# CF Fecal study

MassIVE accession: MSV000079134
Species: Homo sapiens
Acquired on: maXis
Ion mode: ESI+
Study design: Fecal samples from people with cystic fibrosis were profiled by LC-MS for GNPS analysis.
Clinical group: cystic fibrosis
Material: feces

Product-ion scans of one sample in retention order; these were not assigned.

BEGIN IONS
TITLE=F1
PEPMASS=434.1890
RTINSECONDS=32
112.0389 4
112.1141 4
127.0892 13
155.1175 6
159.0250 7
159.0641 6
166.0854 4
169.0959 14
181.0610 4
183.1214 4
201.0707 6
202.0713 7
203.0867 4
222.1593 7
240.1705 5
257.1950 5
272.1418 4
315.1792 4
323.1662 4
416.1810 4
434.1891 100
END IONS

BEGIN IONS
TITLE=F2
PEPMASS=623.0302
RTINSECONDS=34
125.9903 21
143.0705 18
203.0910 10
221.1039 12
245.9384 13
248.9797 8
268.9875 12
287.9493 19
289.9483 12
290.0071 20
290.9255 21
308.9365 9
311.0093 13
329.9647 8
331.9550 22
332.9377 13
333.9481 18
351.9621 11
352.9510 10
373.9633 8
391.9791 9
393.9666 24
394.9634 9
413.9725 18
455.9865 21
457.9920 14
475.9875 18
476.9818 12
477.9833 17
478.9748 9
495.9932 9
520.0015 8
540.0035 59
541.0089 14
558.0167 42
623.0293 100
END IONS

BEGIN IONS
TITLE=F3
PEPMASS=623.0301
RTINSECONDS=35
191.9606 10
212.9182 11
245.9383 10
267.9412 16
269.9962 15
270.9790 15
274.9296 12
287.9493 25
289.9409 20
291.9412 12
329.9554 11
331.9551 30
351.9564 38
393.9705 25
413.9720 22
414.9645 10
415.9720 18
455.9851 64
457.9906 18
475.9902 22
477.9890 53
519.9929 13
527.6478 15
540.0023 56
541.0117 27
558.0186 33
559.0359 17
623.0290 100
END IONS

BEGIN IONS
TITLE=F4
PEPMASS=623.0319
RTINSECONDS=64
125.9934 10
145.0147 12
168.0034 12
204.9708 15
267.9368 9
268.9826 11
269.9371 12
288.9301 8
289.9442 11
290.9266 16
291.9382 10
309.9461 13
311.9445 17
329.9600 10
331.9530 32
333.9501 13
349.9616 10
351.9591 31
353.9561 8
354.9433 10
373.9631 12
391.9725 11
393.9696 33
395.9655 16
413.9735 26
415.9701 27
416.9512 8
455.9842 32
457.9838 11
475.9934 30
477.9872 45
540.0043 60
541.0150 12
558.0162 37
559.0349 10
623.0271 100
END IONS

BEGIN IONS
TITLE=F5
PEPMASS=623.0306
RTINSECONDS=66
247.9299 13
248.9817 21
250.9165 11
269.9392 10
270.9800 14
274.9268 22
285.9422 13
287.9471 12
289.9398 16
290.9284 11
309.9510 14
331.9533 21
334.9310 14
349.9638 17
351.9593 31
352.0204 10
352.9388 11
354.9399 10
371.9659 10
373.9590 11
393.9696 37
395.9574 14
411.9804 14
413.9766 30
415.9679 12
416.9576 11
455.9867 41
456.9836 10
457.9808 12
475.9950 17
477.9874 54
540.0070 88
540.9991 17
558.0155 27
559.0197 15
623.0311 100
END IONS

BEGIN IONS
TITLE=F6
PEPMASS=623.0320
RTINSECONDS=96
147.9520 15
203.9933 13
212.9128 14
227.9884 12
245.9384 27
247.9312 11
265.9461 11
269.9383 13
287.9466 19
289.9426 20
290.9243 22
291.9452 13
292.9203 16
309.9512 20
311.9512 20
329.9552 13
331.9530 33
333.9481 12
334.9521 14
351.9542 17
352.9420 13
353.0008 13
370.9485 13
391.9871 17
393.9708 50
395.9710 17
413.9774 31
415.9750 28
455.9844 26
457.9802 14
475.9934 19
477.9864 37
540.0078 83
541.0046 12
558.0131 41
623.0321 100
END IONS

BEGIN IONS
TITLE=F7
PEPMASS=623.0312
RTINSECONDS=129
186.9647 11
245.9377 14
246.9198 10
267.9432 10
269.9371 16
287.9455 13
288.9340 15
289.9453 27
290.9297 8
294.9908 12
310.9943 7
311.9467 9
331.9546 26
333.9398 11
334.9313 7
336.9503 7
351.9630 23
352.0164 8
353.9527 14
354.9402 12
371.9724 10
373.9570 12
391.9708 10
393.9700 28
395.9597 7
413.9719 18
415.9682 30
455.9843 15
457.9846 11
475.9964 20
477.9903 41
478.9762 8
540.0051 58
540.9945 7
558.0146 55
623.0325 100
END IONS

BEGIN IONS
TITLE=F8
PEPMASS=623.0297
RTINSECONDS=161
125.9924 26
167.9415 17
232.9231 16
245.9374 12
267.9454 15
269.9378 36
274.9354 12
287.9439 19
289.9405 23
290.9264 24
309.9489 11
311.9518 14
312.0051 14
331.9575 26
333.9548 16
334.9409 18
351.9571 44
352.9426 15
353.9533 11
371.9752 14
373.9655 13
375.9575 22
391.9735 30
392.0240 11
393.9713 40
413.9743 21
415.9757 23
455.9877 55
457.9749 14
475.9893 34
477.9875 55
540.0048 92
541.0056 15
542.0148 17
558.0178 28
623.0311 100
END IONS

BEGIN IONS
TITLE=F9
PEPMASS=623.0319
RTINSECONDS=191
260.0947 20
269.9360 33
289.9421 20
290.9232 14
308.9405 20
329.9534 14
331.9538 32
333.9448 18
354.9324 17
370.9429 13
373.9645 35
391.9759 15
393.9720 39
413.9745 23
415.9713 48
444.2206 15
455.9868 65
457.9749 18
475.9937 36
477.9814 46
478.9930 17
538.0190 13
540.0049 83
558.0160 28
623.0314 100
END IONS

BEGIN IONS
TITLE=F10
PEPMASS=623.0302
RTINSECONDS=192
136.0734 21
186.9637 14
246.9208 12
248.9791 13
268.9813 24
269.9385 17
270.0024 13
274.9317 12
289.9430 27
290.9243 19
329.9537 30
331.1250 20
331.9547 25
349.9569 13
351.9593 30
353.9582 21
354.9359 20
371.9715 21
373.9641 17
393.9712 42
395.9708 18
413.9751 35
414.9572 20
415.9763 14
455.9889 34
457.9810 17
475.9912 63
477.9901 38
478.9926 17
540.0077 100
541.0037 16
558.0134 45
559.0109 14
623.0311 88
END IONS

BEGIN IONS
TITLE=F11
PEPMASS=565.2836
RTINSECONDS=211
120.0771 7
132.1043 5
138.0631 7
166.0951 6
183.1128 7
195.1106 5
203.0980 5
215.1367 5
217.1221 4
229.1125 4
296.0550 4
309.0744 6
348.0656 6
379.0839 4
403.1678 6
545.3073 7
548.1506 4
562.3330 9
563.3069 4
565.2825 100
END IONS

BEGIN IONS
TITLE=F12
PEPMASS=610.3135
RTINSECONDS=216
136.0817 12
213.1244 9
238.1264 7
334.1774 11
341.1924 7
462.2167 7
608.2952 12
608.3342 7
610.3126 100
END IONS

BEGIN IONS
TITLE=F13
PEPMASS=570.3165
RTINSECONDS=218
128.0727 19
173.1279 28
188.0671 18
202.1321 32
215.1423 16
229.1575 27
257.0901 16
338.1941 16
442.2338 16
567.7700 24
568.2341 19
570.3172 100
END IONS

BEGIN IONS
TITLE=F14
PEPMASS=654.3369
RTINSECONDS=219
155.0817 6
159.0937 18
229.1574 7
296.1357 12
354.1955 7
372.1677 7
383.2297 10
471.2335 13
652.2757 9
652.3349 7
654.3391 100
END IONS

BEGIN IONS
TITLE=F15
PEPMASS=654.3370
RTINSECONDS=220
159.0900 32
206.0733 12
301.1248 14
306.1472 13
372.1643 16
383.2296 13
471.2287 48
651.3299 19
654.3368 100
END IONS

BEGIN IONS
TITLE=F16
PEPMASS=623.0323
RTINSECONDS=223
204.9703 10
212.9194 11
229.1570 16
244.9300 15
245.9408 17
269.9365 12
272.9403 15
274.9303 22
289.9386 22
290.9241 13
291.9339 11
299.1763 10
311.9477 17
329.9582 26
331.9481 32
333.9430 13
352.9425 19
373.9641 12
393.9720 29
395.9696 13
413.9753 48
415.9752 17
455.9837 14
475.9931 25
477.9875 53
494.0049 10
538.0082 16
540.0072 76
558.0168 26
558.1006 12
589.2911 10
620.3234 10
621.2473 16
621.4072 10
623.0314 100
END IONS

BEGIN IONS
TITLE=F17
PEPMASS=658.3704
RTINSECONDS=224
120.0784 14
182.1343 15
243.1384 23
333.2068 14
428.2123 13
513.2919 13
541.2955 15
656.2875 13
658.3661 100
END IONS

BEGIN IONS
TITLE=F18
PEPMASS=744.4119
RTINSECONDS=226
185.1276 17
201.0853 11
223.1453 5
312.1173 6
314.1742 6
330.1367 5
627.3499 8
741.3859 100
742.3890 68
744.4055 13
END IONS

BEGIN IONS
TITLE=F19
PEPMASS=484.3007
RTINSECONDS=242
110.0714 29
133.0855 4
139.1098 8
156.0749 23
180.1009 12
187.1445 7
190.0911 12
223.1499 7
262.1510 5
303.0395 7
357.1996 7
393.2085 4
421.2987 7
438.2946 17
439.2922 7
482.3324 7
484.3014 100
END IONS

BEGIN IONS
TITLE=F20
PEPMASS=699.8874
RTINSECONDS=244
131.0686 16
133.0843 65
163.0750 14
177.1110 42
199.0977 14
217.1032 29
221.1376 23
261.1306 14
265.1350 14
283.1740 15
305.1595 23
327.2027 18
331.1774 16
335.2577 15
349.1822 29
371.2284 24
375.1988 16
393.2131 22
394.2157 13
415.1948 12
415.2536 24
419.2328 14
437.2362 33
463.2458 13
481.2615 13
482.2591 17
525.2896 13
688.3877 26
688.8889 41
689.3909 18
689.8795 13
696.3712 27
696.8962 82
697.4037 58
697.8953 33
699.8812 100
END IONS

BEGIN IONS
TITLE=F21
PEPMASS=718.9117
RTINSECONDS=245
119.0512 13
133.0857 100
137.0583 10
177.1111 45
199.0906 15
217.0982 14
221.1346 15
239.1497 11
252.1299 10
261.1335 11
283.1741 15
287.1551 11
305.1549 24
331.1713 14
349.1818 28
371.2310 14
375.2035 12
393.2080 29
394.2129 12
395.2111 11
437.2319 32
438.2352 13
481.2630 31
525.2832 15
526.2838 13
698.3627 11
699.4116 14
707.9201 47
708.4232 26
708.9207 17
710.3995 50
710.8995 21
715.4997 11
716.4355 25
716.9377 19
718.9091 79
END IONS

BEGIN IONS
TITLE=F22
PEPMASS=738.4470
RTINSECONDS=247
89.0571 9
111.0454 7
131.0714 8
133.0856 100
137.0623 7
144.0819 6
175.0935 15
177.1118 16
178.1143 10
195.1235 7
199.0985 8
217.1055 7
219.1220 6
221.1374 9
239.1422 10
243.1248 10
283.1712 7
287.1452 11
305.1560 17
327.2021 17
349.1843 12
415.2547 7
420.2385 8
437.2314 15
481.2593 16
525.2919 18
527.2936 6
569.3162 9
613.3381 8
708.3492 6
729.9375 11
730.4406 22
730.9415 12
732.4091 33
732.9160 14
738.4476 29
END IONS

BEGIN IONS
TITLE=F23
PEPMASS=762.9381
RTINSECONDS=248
111.0454 10
133.0853 100
134.0883 8
137.0578 10
144.0743 8
166.0870 8
177.1122 52
195.1216 13
199.1002 8
210.1135 9
245.1394 7
261.1624 11
283.1740 11
305.1527 22
327.2045 9
349.1859 12
350.1817 7
371.2303 9
375.2014 12
393.2075 11
437.2351 19
464.2737 8
481.2616 24
569.3119 12
640.3524 7
683.2305 7
751.9566 24
752.4437 16
752.9518 12
754.4219 25
754.9313 17
755.4118 8
760.4627 27
760.9642 28
761.3798 8
762.9378 51
END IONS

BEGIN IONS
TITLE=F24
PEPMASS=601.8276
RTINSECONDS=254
120.0801 8
133.0879 21
137.0587 5
155.1000 8
177.1110 12
195.1139 9
201.1162 6
215.1403 8
229.1558 100
230.1570 12
242.1443 6
244.1294 7
245.1254 18
283.1723 5
305.1502 5
307.1657 6
309.1970 6
333.0655 8
358.2080 8
359.2877 6
362.1873 6
371.2201 6
375.1995 5
430.2666 5
437.2344 7
463.2589 7
481.2666 9
482.2596 6
525.2913 10
526.2963 5
531.3047 5
569.3170 10
587.2607 5
593.8187 8
600.3151 5
601.8260 10
END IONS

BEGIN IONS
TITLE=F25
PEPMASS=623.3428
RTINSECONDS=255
177.1094 29
239.1198 29
245.9360 21
269.9409 23
273.1539 19
274.9274 19
287.9490 20
289.9391 20
301.1566 25
311.0796 29
331.9530 26
333.9543 22
343.1616 26
344.1728 60
348.2033 38
373.1735 44
393.9728 47
394.2116 56
395.9660 20
413.9785 48
435.9866 19
464.2167 31
466.2373 100
467.2368 65
468.2426 53
475.9977 41
525.2858 22
540.0034 68
558.0198 34
589.3030 62
590.3089 38
591.3151 84
592.3179 61
607.3030 28
621.3300 25
623.3428 48
END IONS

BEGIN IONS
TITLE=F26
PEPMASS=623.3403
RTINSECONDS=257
299.1347 16
344.1755 22
349.2024 9
351.9617 11
353.9586 9
354.9304 8
357.1463 10
372.1673 14
373.1761 100
374.1804 39
393.9683 16
394.2102 15
405.2039 8
406.2111 15
408.2243 12
413.9767 8
421.2341 9
438.1983 9
455.9862 13
464.2144 25
465.2224 21
466.2314 56
467.2381 21
468.2483 9
475.9942 20
477.9871 15
497.2467 16
498.2506 13
540.0059 28
558.0142 18
589.3012 48
590.3038 15
591.3151 65
592.3179 23
621.3280 49
623.3452 12
END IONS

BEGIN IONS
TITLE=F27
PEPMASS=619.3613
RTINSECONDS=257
136.0783 7
137.0590 11
177.1120 11
180.1030 8
283.1767 13
287.1442 7
299.1372 9
304.1756 7
343.1618 10
351.9655 11
372.1678 13
373.1757 100
374.1798 27
393.9701 10
394.2134 8
395.2294 7
413.9723 8
421.2335 15
464.2188 27
465.2269 37
466.2300 47
467.2401 16
468.2461 15
477.9926 11
485.3217 11
496.2425 27
497.2525 15
498.2548 12
525.2922 7
540.0051 32
558.0173 10
589.3029 57
590.3015 7
591.3162 35
613.3358 10
617.2408 8
END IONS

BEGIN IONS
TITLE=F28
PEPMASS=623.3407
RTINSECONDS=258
269.1271 12
269.9354 12
299.1400 27
301.1546 19
343.1616 12
344.1704 33
345.1760 15
346.1901 12
348.2027 8
373.1744 100
374.1814 21
393.9675 8
406.2115 9
415.9727 10
422.2332 10
455.9899 11
464.2156 21
465.2209 16
466.2352 50
467.2391 20
468.2440 56
475.9925 16
496.2456 10
497.2466 24
498.2568 8
499.2608 15
540.0060 20
558.0168 21
589.2982 48
590.3071 9
591.3163 95
592.3183 38
593.3256 38
594.3365 13
621.3270 51
623.3406 29
END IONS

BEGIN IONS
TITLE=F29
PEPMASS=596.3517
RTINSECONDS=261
166.0862 9
180.1010 3
271.1447 3
285.1595 5
343.1654 32
344.1727 64
345.1801 100
346.1835 18
468.2480 3
469.2558 4
470.2653 30
471.2682 8
593.3327 44
594.3359 33
596.3531 29
END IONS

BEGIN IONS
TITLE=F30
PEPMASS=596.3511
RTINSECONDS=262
126.0919 6
133.0894 6
152.0698 4
164.0698 3
166.0863 20
180.1015 6
265.1577 3
283.1366 3
285.1624 6
327.1698 5
343.1650 35
344.1237 3
344.1721 49
345.1804 100
346.1826 30
347.1856 5
469.2541 4
470.2643 48
471.2666 17
472.2696 3
593.3300 50
594.3340 41
596.3502 37
END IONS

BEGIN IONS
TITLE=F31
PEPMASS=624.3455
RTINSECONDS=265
164.0702 5
177.1133 5
180.0995 5
182.0813 9
221.1348 5
230.1529 4
243.9499 4
245.9366 5
272.1745 5
285.9537 5
290.9259 6
301.1530 6
303.1638 5
329.9715 5
331.9546 6
344.1821 5
351.9614 7
373.1755 5
373.9698 4
374.1765 4
393.9719 10
395.9690 6
415.9704 6
455.9867 12
457.9820 6
466.2328 7
467.2357 6
475.9917 10
477.9912 8
540.0023 14
558.0107 6
589.2958 13
591.3150 8
621.3273 5
622.0293 100
622.3230 5
END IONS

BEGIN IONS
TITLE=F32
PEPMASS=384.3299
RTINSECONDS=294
348.2899 19
349.2953 4
365.3176 100
366.3200 42
367.3228 5
END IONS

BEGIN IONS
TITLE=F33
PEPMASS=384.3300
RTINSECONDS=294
107.0839 5
109.0992 4
114.0576 4
117.0699 4
233.1860 3
348.2868 12
365.3163 100
366.3190 23
367.3274 3
384.3330 7
END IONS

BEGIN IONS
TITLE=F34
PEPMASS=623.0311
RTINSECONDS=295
125.9933 31
133.0861 14
210.1127 24
245.9405 19
247.9316 17
267.9383 22
269.9401 18
285.9486 19
289.9477 24
291.9305 23
329.9595 17
331.9523 34
333.9506 19
351.9572 29
353.2450 15
353.9586 20
371.9632 22
373.9595 22
393.9700 77
394.9687 17
395.9680 15
413.9769 25
415.9717 22
433.9742 15
455.9847 25
457.9885 20
475.9899 27
477.0008 19
477.9909 44
495.9929 18
540.0054 76
558.0176 36
621.3212 15
621.4197 21
623.0318 100
END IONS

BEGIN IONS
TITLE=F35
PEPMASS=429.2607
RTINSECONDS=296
429.2596 100
429.3279 5
END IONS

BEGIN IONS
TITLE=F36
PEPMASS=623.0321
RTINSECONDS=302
125.9955 18
129.1047 15
166.0893 23
245.9330 16
268.9766 15
274.9294 15
291.9384 23
301.1507 20
311.9383 26
312.9326 15
327.9663 20
329.9590 21
331.9487 85
332.9311 15
333.9548 19
351.9615 20
393.9799 33
413.9754 38
415.9721 24
455.9882 58
457.9869 25
475.9990 33
477.9877 63
540.0061 100
541.0104 15
558.0148 44
558.0753 24
621.3433 16
623.0355 83
END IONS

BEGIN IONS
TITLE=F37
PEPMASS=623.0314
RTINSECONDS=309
168.0079 14
182.9744 13
207.9845 24
245.9348 15
267.9452 19
269.9366 20
287.9532 19
289.9435 30
290.0047 12
290.9241 13
309.9515 13
311.9492 18
331.9568 28
349.9619 16
351.9622 31
373.9660 15
393.9706 23
395.9683 17
410.3103 25
415.9701 28
437.3017 28
455.9821 18
475.3461 18
475.9955 38
477.9885 35
496.0035 21
540.0056 92
540.1346 16
541.0133 15
558.0132 21
581.2326 12
603.3617 21
623.0334 100
END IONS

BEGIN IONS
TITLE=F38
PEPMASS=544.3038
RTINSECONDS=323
162.1121 100
163.1143 15
180.1026 5
525.3149 4
544.3046 22
END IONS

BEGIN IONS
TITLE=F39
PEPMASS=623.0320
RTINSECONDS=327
186.9591 20
193.1577 14
204.9736 14
267.9413 31
289.9448 33
291.9372 19
292.9174 19
331.9514 47
391.9745 28
393.9775 58
413.9723 34
415.9707 23
455.9867 44
475.9931 51
477.9916 45
493.9969 19
540.0062 100
558.0137 64
623.0297 82
END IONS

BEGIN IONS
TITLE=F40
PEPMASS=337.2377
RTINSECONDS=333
110.9737 6
297.1576 5
337.2338 100
END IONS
